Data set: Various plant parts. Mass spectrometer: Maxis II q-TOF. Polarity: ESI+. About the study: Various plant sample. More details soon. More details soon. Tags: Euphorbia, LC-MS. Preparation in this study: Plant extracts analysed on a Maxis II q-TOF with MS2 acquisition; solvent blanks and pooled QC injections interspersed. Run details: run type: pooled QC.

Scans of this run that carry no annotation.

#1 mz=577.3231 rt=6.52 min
     mass Abundance
===================
  83.0487        10
 247.1516         7
 263.1440         5
 265.1602        14
 275.1438        10
 293.1551       100
 294.1580        25
 311.1671        18
 353.1794         5
 381.2104         5
 393.2062        11
 517.2200         8

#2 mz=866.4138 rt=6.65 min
     mass Abundance
===================
 105.0334        11
 124.0396        16
 260.1279         4
 295.1739        12
 355.1949         4
 418.2057         8
 496.2292         5
 566.2767         6
 567.2685         4
 626.2993        15
 627.2891         4
 748.3298        22
 749.3451        14
 808.3519       100
 808.4409         6
 809.3653        37
 810.3532        11
 866.4024        32

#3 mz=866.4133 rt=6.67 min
     mass Abundance
===================
 105.0336         5
 106.0294         7
 124.0400        15
 277.1628         6
 295.1707         8
 355.1930         6
 418.1979         5
 436.2101         6
 478.2198        11
 566.2730        11
 626.2944        13
 688.3104         8
 748.3314        31
 749.3321        17
 808.3511       100
 809.3558        53
 810.3551         9
 866.4055        28

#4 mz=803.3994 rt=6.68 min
     mass Abundance
===================
 105.0350        58
 124.0421       100
 168.0691        23
 242.2880        36
 249.1679        38
 267.1822        30
 277.1530        20
 285.1892        29
 295.1707        93
 296.1729        30
 313.1796        47
 418.2005        34
 478.2242        60
 524.2726        25
 566.2739        26
 660.2892        29
 727.2924        20
 748.3135        78

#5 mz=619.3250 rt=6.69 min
     mass Abundance
===================
  83.0468        10
 105.0368        11
 161.0958        10
 173.0999        16
 187.1224        14
 201.0934        13
 213.1298        18
 241.1580        13
 269.1911        25
 279.1756        38
 293.1539        16
 297.1867       100
 315.1999        43
 385.2400        13
 397.2417        20
 403.2413        10
 445.2592        39
 545.3072        98

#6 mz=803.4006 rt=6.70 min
     mass Abundance
===================
 102.0906        31
 105.0354        32
 124.0402        92
 242.2844        99
 267.1797        64
 277.1635        65
 285.1817        30
 295.1703       100
 418.1994        50
 436.2094        84
 478.2259        85
 524.2638        44
 566.2796        60
 583.2524        50
 584.2938        38
 660.2712        32
 748.3264        50
 803.3936        49

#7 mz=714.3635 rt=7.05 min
     mass Abundance
===================
  88.0765         8
 124.0400        25
 173.1342         5
 242.2872        20
 251.1805         7
 261.1625         6
 269.1955         8
 279.1771        17
 297.1826        14
 402.2078         5
 413.2342        11
 414.2346         6
 420.2161         5
 536.2676         7
 569.2950         4
 656.3035       100
 657.3058        27
 714.3594        15

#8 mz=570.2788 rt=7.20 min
     mass Abundance
===================
 124.0406         8
 409.1990        11
 509.2522       100
 510.2545        31
 511.2580         6
 570.2732         9

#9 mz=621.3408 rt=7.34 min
     mass Abundance
===================
  83.0480        37
 109.1014        41
 149.0961        25
 161.0968        42
 175.1126        29
 189.1279        23
 245.1542        37
 251.1835        26
 253.1181        24
 253.1622        24
 267.1761        27
 295.1700        27
 297.1858       100
 313.1830        38
 385.2436        40
 485.2769        24
 503.2589        30
 545.3061        40

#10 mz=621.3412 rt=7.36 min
     mass Abundance
===================
  83.0471        37
 109.1012        34
 173.0967        28
 175.1114        40
 211.1128        36
 225.1313        39
 245.1537        29
 253.1258        66
 253.1603        29
 269.1951        46
 293.1606        30
 295.1710        70
 297.1872       100
 315.1999        63
 381.2108        27
 503.2635        47
 545.3002        36
 553.2502        31

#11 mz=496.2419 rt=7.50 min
     mass Abundance
===================
 335.1640        35
 336.1657         5
 395.1837        90
 395.2367         6
 396.1867        26
 397.1936         4
 435.2133        12
 436.2166         4
 496.2389       100

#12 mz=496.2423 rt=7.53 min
     mass Abundance
===================
 335.1635        41
 336.1650         5
 395.1833       100
 396.1882        25
 435.2137        14
 496.2382        95

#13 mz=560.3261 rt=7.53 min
     mass Abundance
===================
  88.0760       100
  89.0805         6
 131.0499        47
 267.1751         7
 295.1681        10
 313.1805        12
 495.2304         7

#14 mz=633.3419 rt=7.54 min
     mass Abundance
===================
  83.0493       100
 105.0341        69
 157.1008        21
 159.1192        19
 239.1439        24
 252.1839        23
 267.1757        39
 269.1911        25
 270.1924        25
 279.1829        32
 280.1831        26
 295.1726        67
 297.1859        71
 298.1871        54
 313.1831        72
 316.2057        32
 515.2577        64
 516.2686        25

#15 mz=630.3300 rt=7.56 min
     mass Abundance
===================
 105.0330       100
 120.0456        90
 121.0471        20
 224.0761        27
 237.1280        18
 241.1606        16
 242.0841        40
 269.1928        47
 279.1769        52
 297.1851        87
 298.1919        22
 311.1692        21
 315.1975        21
 345.1711        19
 357.2096        17
 389.2327        14
 419.2302        20
 595.2853        40

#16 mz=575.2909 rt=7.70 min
     mass Abundance
===================
 173.0981        12
 221.1348        12
 223.1503        14
 235.1504        21
 247.1504        13
 251.1454        24
 263.1458        48
 264.1490        10
 265.1611        44
 275.1451        13
 281.1558        13
 283.1716        18
 293.1565       100
 294.1590        21
 311.1666        31
 353.1766        22
 367.1921        14
 381.2072        16

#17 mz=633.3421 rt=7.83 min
     mass Abundance
===================
  83.0485        48
 105.0340        51
 157.9992        55
 225.1298        49
 265.1658        37
 266.1611        42
 282.1981        34
 285.1805        35
 293.1611        44
 295.1656        74
 297.1891        53
 298.1867        43
 311.1648        45
 312.1703        68
 313.1796        93
 315.1913        40
 475.2278        85
 515.2728       100

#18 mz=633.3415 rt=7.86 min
     mass Abundance
===================
 105.0349        51
 158.0025        56
 161.0994        24
 163.0394        29
 209.1336        33
 239.1477        37
 267.1716        55
 277.1642        31
 283.1663        32
 285.1903        27
 293.1512        29
 295.1672        60
 297.1903        36
 311.1646        40
 313.1781        31
 475.2427        43
 515.2673       100
 516.2639        30

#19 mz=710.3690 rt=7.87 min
     mass Abundance
===================
  89.0667        18
  90.9774        17
 124.0419        14
 126.0447        13
 137.0596        16
 247.1614        14
 253.8597        13
 263.1467        21
 279.1592        46
 293.1595       100
 294.1801        27
 311.1642        13
 416.1862        24
 437.2205        34
 439.2531        22
 652.3236        38
 669.2590        16
 708.2684        34

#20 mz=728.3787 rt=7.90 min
     mass Abundance
===================
  88.0739        13
 124.0433         9
 213.1329         8
 239.1550         9
 251.1778         7
 251.1985         7
 279.1792        23
 297.1924        24
 427.2334        10
 427.2551         8
 428.2675         9
 438.2227         7
 550.2933        11
 611.3005         8
 670.3226       100
 671.3284        30
 671.3843         7
 672.3329        19

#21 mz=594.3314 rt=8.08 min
     mass Abundance
===================
 161.0975        21
 225.1303        17
 229.1607        14
 239.1456        17
 249.1658        14
 267.1773        64
 277.1613        19
 285.1868        36
 295.1711        71
 296.1750        15
 313.1811        83
 314.1841        20
 331.1908        17
 355.1921        19
 373.2021        21
 515.2643        14
 517.2794       100
 518.2843        30

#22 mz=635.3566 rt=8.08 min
     mass Abundance
===================
  89.0629        27
 119.0821        23
 124.0406        25
 163.0830        21
 211.1134        17
 225.1227        22
 267.1857        37
 269.1890        21
 285.1840        25
 295.1707        34
 297.1859        33
 313.1793        68
 315.1962        29
 329.2156        31
 355.2059        18
 373.2069        54
 515.2717        42
 517.2778       100

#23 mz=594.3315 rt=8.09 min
     mass Abundance
===================
 161.0974        17
 225.1290        17
 229.1596        15
 239.1463        14
 249.1652        14
 253.1601        14
 267.1769        59
 277.1604        17
 285.1860        33
 295.1714        70
 296.1753        16
 313.1825        88
 314.1819        19
 331.1917        17
 355.1918        19
 373.2012        21
 517.2800       100
 518.2839        29

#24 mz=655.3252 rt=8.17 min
     mass Abundance
===================
 105.0333       100
 124.0404        56
 173.0965        33
 239.1413        21
 250.1765        19
 265.1621        36
 277.1646        67
 285.1855        22
 295.1711        76
 297.1792        34
 313.1781        39
 337.1811        35
 475.2362        54
 476.2421        25
 537.2531        80
 538.2507        31
 588.3038        18
 597.2675        18

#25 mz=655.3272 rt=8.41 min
     mass Abundance
===================
 124.0383        36
 157.1048        23
 161.0949        25
 225.1284        21
 251.1782        43
 269.1894        61
 279.1804        86
 293.1612        21
 297.1873       100
 298.1944        29
 301.1218        32
 313.1809        22
 315.1960        22
 385.2314        41
 410.2291        28
 420.2090        36
 475.2313        49
 537.2584        21

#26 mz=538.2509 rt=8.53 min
     mass Abundance
===================
 267.1732         9
 295.1698         8
 327.1968         5
 349.1796        11
 355.1987         4
 377.1738        33
 378.1746         7
 395.1870        10
 437.1942       100
 438.1977        28
 439.1990         5
 477.2233        40
 478.2276        17
 538.2475        66

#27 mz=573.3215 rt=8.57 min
     mass Abundance
===================
  83.0522         9
 105.0347         9
 137.0986         9
 229.1233         9
 241.1550         6
 267.1765        20
 277.1637         7
 278.1597        10
 285.1812         7
 295.1716       100
 313.1785        30
 314.1819         9
 331.1933        10
 337.1803        14
 355.1937        19
 453.2262        10
 455.2388         9
 573.3180        89

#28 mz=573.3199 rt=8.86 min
     mass Abundance
===================
 133.0902        22
 161.0644        25
 169.1012        22
 171.0944        22
 175.0809        31
 187.0687        20
 224.1190        22
 237.1289        20
 255.1712        22
 283.1660        42
 285.1911        19
 294.1749        35
 295.1700       100
 311.1637        50
 393.1953        20
 411.2260        42
 571.2999        27
 573.3260        25

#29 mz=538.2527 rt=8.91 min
     mass Abundance
===================
 267.1773         9
 295.1717         9
 313.1819         4
 327.1985         5
 335.1654         4
 349.1776        10
 377.1732        34
 378.1784         8
 395.1846         6
 437.1950       100
 438.1976        26
 439.2005         5
 477.2253        34
 478.2293         7
 538.2502        56

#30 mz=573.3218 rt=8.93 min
     mass Abundance
===================
 223.1139        14
 227.1082        21
 247.1542        28
 249.1637        14
 253.1295        14
 265.1646        19
 267.1720        15
 275.1441        14
 276.1398        15
 277.1626        70
 293.1552        68
 295.1722       100
 296.1785        24
 311.1648        65
 313.1854        39
 337.1848        18
 356.1898        16
 573.3137        80

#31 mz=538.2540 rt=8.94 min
     mass Abundance
===================
 267.1779         9
 295.1723        10
 327.1971         5
 349.1801         8
 377.1751        25
 378.1795         7
 395.1849         8
 437.1943       100
 438.1970        22
 439.2056         5
 477.2272        31
 478.2280         7
 538.2491        47

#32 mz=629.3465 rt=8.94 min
     mass Abundance
===================
 114.0934         5
 120.0460       100
 121.0513         7
 197.1302         6
 207.1174         6
 225.1242         7
 239.0816         6
 257.0908        45
 269.1535         5
 277.1653         7
 283.1712         6
 293.1617        13
 294.1664         6
 295.1675        15
 296.1721         8
 311.1642         7
 313.1800        43
 314.1880         9

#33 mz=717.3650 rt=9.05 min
     mass Abundance
===================
 120.0464         9
 124.0398         5
 175.1146         6
 187.1117         5
 239.1436         9
 251.1800         5
 257.0918         5
 269.1913         4
 279.1749        13
 295.1687         4
 297.1867        21
 298.1835         5
 357.2050        17
 417.2296       100
 418.2308        24
 419.2318         4
 477.2455         8
 657.3376         9

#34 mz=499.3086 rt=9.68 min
     mass Abundance
===================
 139.1127         6
 151.1134        18
 207.1173         4
 225.1331         7
 239.1450         7
 249.1670        10
 251.1426        13
 252.1544         5
 253.1270         5
 265.1674         5
 267.1735        15
 277.1579         9
 295.1744        32
 296.1778         7
 313.1809        60
 313.2144         4
 314.1857        15
 499.3070       100

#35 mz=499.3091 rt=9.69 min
     mass Abundance
===================
 151.1127        11
 197.0992         4
 207.1177         3
 211.1126         3
 225.1299         5
 249.1686         4
 251.1448         7
 253.1238         5
 267.1773         9
 269.1575         3
 277.1589         7
 285.1859         4
 295.1724        22
 296.1727         8
 313.1822        53
 314.1829         9
 331.1980         5
 499.3074       100

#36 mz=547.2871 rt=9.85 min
     mass Abundance
===================
 191.1049         4
 295.1826         3
 313.1841         4
 335.1631         4
 353.1799         4
 360.1658         3
 361.1622         3
 378.1766        10
 379.1700        52
 380.1762        12
 435.2247         2
 547.2850       100

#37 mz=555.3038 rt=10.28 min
     mass Abundance
===================
 107.0498        13
 147.0818         9
 177.1296        24
 253.1254        15
 267.1409         7
 267.1768         7
 277.1604         4
 295.1693        18
 296.1743         4
 313.1822       100
 314.1848        23
 315.1855         4
 355.1957         4
 555.2966        34

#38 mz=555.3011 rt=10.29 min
     mass Abundance
===================
 107.0491        22
 147.0820         8
 149.0996         5
 177.1292        43
 249.1276         5
 253.1257        23
 267.1407        18
 267.1789         9
 295.1728        22
 296.1774         6
 297.1544         6
 313.1461         4
 313.1827       100
 314.1836        19
 325.1418         5
 355.1899         6
 555.2944        52

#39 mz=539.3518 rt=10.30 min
     mass Abundance
===================
 147.0827        15
 173.1118        17
 177.1268        16
 207.1222        14
 209.1512        26
 221.1427        18
 235.1402        13
 267.1806        18
 277.1587        26
 295.1750        51
 296.1754        21
 313.1822       100
 314.1824        33
 315.1964        19
 405.2490        20
 481.3301        18
 481.3565        15
 482.3893        25

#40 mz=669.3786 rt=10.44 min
     mass Abundance
===================
  97.0633         9
 124.0404        30
 133.0662        11
 173.0992        13
 175.1155        18
 175.1242        18
 277.1600       100
 278.1660         8
 293.1506         8
 295.1680        29
 295.2042         8
 296.1729         9
 313.1854        17
 337.1785         9
 478.2244        10
 532.2695        21
 610.3139        14
 669.3735        27

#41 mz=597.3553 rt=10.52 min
     mass Abundance
===================
 107.0471        26
 121.1025        17
 149.0988        34
 171.1171        20
 187.0763        24
 189.0967        28
 227.1078        20
 237.1666        21
 251.1438        19
 266.1662        17
 275.1366        24
 283.1679        29
 293.1561        89
 294.1681        19
 311.1679       100
 312.1690        32
 399.2189        27
 459.2323        26

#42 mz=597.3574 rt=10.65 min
     mass Abundance
===================
 123.0842        12
 149.0977        31
 195.1171        12
 221.1353        12
 251.1095        14
 283.1636        19
 285.1251        12
 293.1604        12
 297.1824        45
 313.1794        17
 339.1905        13
 399.2141       100
 400.2168        20
 459.2365        79
 459.3237        15
 460.2416        27
 521.2569        45
 597.3500        22

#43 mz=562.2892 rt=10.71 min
     mass Abundance
===================
 307.1689         6
 313.1859         5
 335.1627        52
 336.1656        13
 395.1842       100
 396.1865        27
 397.1920         6
 501.2585        16
 502.2695         5
 562.2845        62

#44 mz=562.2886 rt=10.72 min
     mass Abundance
===================
 307.1647         6
 335.1632        61
 336.1675         9
 395.1831       100
 396.1853        21
 501.2620        19
 502.2618         6
 562.2853        63

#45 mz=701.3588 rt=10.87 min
     mass Abundance
===================
 134.0613        63
 253.1008         5
 271.1100       100
 272.1126        15
 295.1702         5
 313.1801        20
 643.3006        40
 644.3019        14

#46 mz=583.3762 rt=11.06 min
     mass Abundance
===================
 107.0492         9
 177.1274        22
 197.1370         8
 211.1114         8
 225.1296        15
 227.1092        15
 239.1049         8
 239.1835        14
 249.1654        14
 253.1221        13
 267.1753        88
 268.1818        13
 277.1611        24
 285.1865        12
 295.1715       100
 296.1769        18
 313.1816        80
 314.1846        15

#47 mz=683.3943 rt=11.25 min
     mass Abundance
===================
  88.0732        17
 102.0924        11
 119.0843         7
 133.0860        10
 267.1252         7
 277.1628        10
 293.1520         7
 295.1665         8
 311.1765         8
 312.1756         9
 353.1795         7
 354.1775         8
 515.1992         7
 547.3011        17
 548.3106        14
 585.2707         7
 615.3226         8
 683.3904       100

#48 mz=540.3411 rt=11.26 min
     mass Abundance
===================
 107.0516         8
 149.0982        14
 171.1203         5
 195.1203         6
 197.0990         6
 203.1465         7
 237.1312        18
 251.1792        10
 253.1975         6
 261.1636         5
 269.1909        17
 279.1768       100
 280.1772        20
 295.1705        10
 297.1875        20
 298.1882         6
 313.1811        11
 523.3015        10

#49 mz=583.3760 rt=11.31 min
     mass Abundance
===================
 102.0920        16
 115.0590         7
 123.0806         5
 134.0610        53
 135.0818         7
 167.0892         5
 239.1730         7
 239.1786         7
 267.1765        15
 271.1149        23
 285.1908         8
 295.1673        28
 296.1732         7
 311.1666         9
 313.1822       100
 314.1811        16
 314.2064        10
 315.1929         7

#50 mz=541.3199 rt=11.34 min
     mass Abundance
===================
 149.0976         6
 151.1140         9
 207.1194         5
 225.1288         6
 237.1295         6
 249.1676         5
 251.1445        11
 267.1758        10
 277.1597         8
 279.1770        19
 280.1806         5
 295.1717        30
 296.1746         5
 297.1847         5
 313.1817       100
 314.1848        22
 355.1906         4
 541.3165        29

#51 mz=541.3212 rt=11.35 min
     mass Abundance
===================
 149.0969         4
 151.1137         9
 207.1187         4
 225.1298         5
 249.1669         6
 251.1453        12
 253.1245         5
 267.1776        12
 277.1619         9
 279.1773        12
 285.1870         4
 295.1721        26
 296.1745         6
 297.1836         4
 313.1822       100
 314.1847        24
 355.1931         4
 541.3168        35

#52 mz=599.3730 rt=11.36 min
     mass Abundance
===================
 115.0565        23
 119.0484        10
 121.0655        10
 132.0537        10
 147.0807        10
 151.1126        10
 183.1200        10
 199.1176        16
 201.0960        12
 249.1621        15
 251.1435        12
 267.1805        10
 277.1610        10
 295.1728        41
 296.1704        29
 312.1681        12
 313.1843       100
 314.1868        26

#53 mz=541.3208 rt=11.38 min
     mass Abundance
===================
 151.1134        10
 207.1201         6
 225.1293         6
 249.1654         6
 251.1450        13
 267.1767        10
 277.1609         8
 279.1776         7
 285.1865         4
 295.1722        28
 296.1748         7
 313.1825       100
 314.1849        23
 355.1929         5
 541.3162        38

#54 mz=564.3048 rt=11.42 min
     mass Abundance
===================
 307.1675         5
 335.1651        64
 336.1696        11
 395.1843       100
 395.2421         4
 396.1884        19
 397.1920         6
 503.2799        15
 504.2786         6
 564.3011        57

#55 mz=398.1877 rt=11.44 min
     mass Abundance
===================
 134.0614        72
 135.0648         7
 136.0414        24
 251.0857        11
 255.0765         8
 267.1741         5
 269.0935       100
 270.0969        18
 273.0896        12
 277.1576         6
 295.1709        18
 313.1801        13

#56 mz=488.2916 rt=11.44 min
     mass Abundance
===================
 103.0756        72
 104.0793         5
 115.0757         4
 147.1036        54
 181.0811         4
 191.1315        13
 192.1345         4
 207.0891        11
 251.1164        43
 252.1188         6
 253.1166         4
 295.1407         8
 339.1663        10
 381.2137        39
 382.2155        13
 383.2151         5
 399.2264         9
 488.2895       100

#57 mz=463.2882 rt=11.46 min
     mass Abundance
===================
  83.0486         5
  95.0500        14
 107.0881         4
 133.1028        14
 151.1138       100
 152.1169        10
 295.1710         7
 463.2857        12

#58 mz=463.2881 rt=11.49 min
     mass Abundance
===================
  93.0692         4
  95.0488        15
 133.1024        14
 151.1133       100
 152.1172        11
 295.1736         7
 463.2855         6

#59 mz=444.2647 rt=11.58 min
     mass Abundance
===================
 103.0751        94
 104.0798         9
 147.1027        90
 148.1070         8
 207.0884         7
 239.0955         4
 295.1396        38
 296.1434         9
 297.1417         5
 337.1871       100
 338.1890        31
 339.1860        12
 355.2044         9
 410.3522         6
 442.3811         4
 444.2609        30

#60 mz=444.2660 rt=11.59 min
     mass Abundance
===================
 103.0760        84
 104.0791         4
 147.1035        67
 207.0885         6
 239.0957         6
 295.1411        33
 337.1875       100
 338.1901        24
 339.1874        11
 355.1987         6
 444.2664        26

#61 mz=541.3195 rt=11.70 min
     mass Abundance
===================
 151.1121         6
 207.1190         5
 249.1644         5
 251.1456        10
 267.1769        10
 277.1619         7
 295.1721        26
 296.1743         4
 313.1829       100
 314.1868        21
 355.1936         4
 483.3835         5
 541.3182        26

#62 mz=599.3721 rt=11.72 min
     mass Abundance
===================
 105.0343        22
 107.0506        98
 149.0978       100
 157.1028        19
 173.0915        25
 177.1294        22
 196.1380        18
 197.1031        22
 253.1241        32
 265.1718        30
 267.1706        34
 277.1635        19
 293.1517        25
 294.1665        25
 295.1668        55
 311.1696        98
 312.1639        46
 313.1833        67

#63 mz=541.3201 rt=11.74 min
     mass Abundance
===================
 151.1145         9
 207.1191         5
 249.1651         4
 251.1456        11
 253.1238         4
 267.1772         8
 277.1607         6
 295.1709        26
 296.1724         5
 313.1822       100
 314.1844        23
 539.5356        10
 541.3168        30

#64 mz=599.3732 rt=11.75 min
     mass Abundance
===================
 107.0497        32
 149.1012        14
 225.1298        10
 249.1655        14
 253.1202        15
 267.1776        35
 268.1813        20
 277.1627        30
 278.1623        12
 293.1553        10
 295.1725       100
 296.1742        33
 311.1625        12
 312.1714        10
 313.1815        59
 314.1840        23
 337.1856        16
 355.1918        17

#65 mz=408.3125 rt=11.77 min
     mass Abundance
===================
  81.0208         9
  94.0267         9
 108.0438         7
 149.1351         7
 150.0912        17
 178.1229        11
 192.1387         9
 206.1561         9
 220.1699         7
 221.1760        39
 222.1840         7
 236.1638        26
 248.1663         6
 250.1808       100
 251.1832        16
 266.1767        26
 362.3047        12
 406.2944         9

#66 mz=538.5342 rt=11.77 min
     mass Abundance
===================
 123.0427         1
 151.1133         2
 159.0833         1
 197.0965         1
 207.1106         1
 212.2004         4
 239.1128         1
 249.1657         2
 251.1469         1
 267.1725         2
 277.1672         2
 295.1690         6
 313.1819        24
 481.3656         1
 495.3661         1
 538.5313       100

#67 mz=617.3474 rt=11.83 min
     mass Abundance
===================
 217.1243         5
 295.1704         7
 313.1839         8
 317.1525         6
 335.1630        60
 336.1637        12
 423.2165       100
 424.2168        22
 617.3463        92

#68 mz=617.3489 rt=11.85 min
     mass Abundance
===================
 173.1417         3
 217.1239         5
 295.1677         8
 313.1797         8
 317.1508        13
 335.1651        62
 336.1728        11
 401.2326         3
 423.2143        77
 424.2231        27
 617.3433       100

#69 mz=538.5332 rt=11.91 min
     mass Abundance
===================
 212.2044         8
 213.2110         1
 267.1762         1
 279.1754         1
 295.1723        16
 296.1732         2
 538.5317       100

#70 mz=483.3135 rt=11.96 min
     mass Abundance
===================
  95.0487         8
 123.0454         8
 133.1019         7
 151.1126        21
 159.0824         8
 175.1150         9
 199.1150        11
 211.1119        16
 251.1803        15
 255.1718         8
 269.1927        16
 279.1809        11
 287.2130         7
 297.1862        47
 298.1859         7
 315.1977        45
 316.2010        11
 483.3130       100

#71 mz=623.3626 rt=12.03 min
     mass Abundance
===================
 107.0498        49
 161.0999        33
 173.1010        12
 175.0801        14
 177.1306        62
 178.1306        12
 189.0955        12
 223.1171        14
 227.1092        23
 237.1696        15
 265.1629        47
 275.1413        16
 283.1683        16
 293.1552        71
 294.1574        21
 311.1666       100
 329.1735        21
 605.3502        17

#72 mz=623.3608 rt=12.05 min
     mass Abundance
===================
  83.0501        16
 107.0507        33
 159.0839        12
 161.0974        25
 177.1313        74
 178.1324        12
 189.0926        12
 227.1078        16
 247.1502        17
 265.1613        42
 275.1429        19
 283.1725        22
 293.1553        70
 294.1590        18
 311.1658       100
 312.1680        21
 329.1752        27
 605.3458        15

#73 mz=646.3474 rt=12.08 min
     mass Abundance
===================
 333.1478         8
 351.1578        33
 352.1616         8
 527.2766         9
 545.2874       100
 546.2914        34
 547.2944         8
 646.3408        45

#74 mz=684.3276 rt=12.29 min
     mass Abundance
===================
 293.1576         9
 311.1674        11
 333.1468        15
 365.1736         5
 393.1667        72
 394.1718        19
 427.1850         5
 455.1833        52
 456.1849        16
 515.2046       100
 516.2061        37
 517.2054         5
 684.3211        95
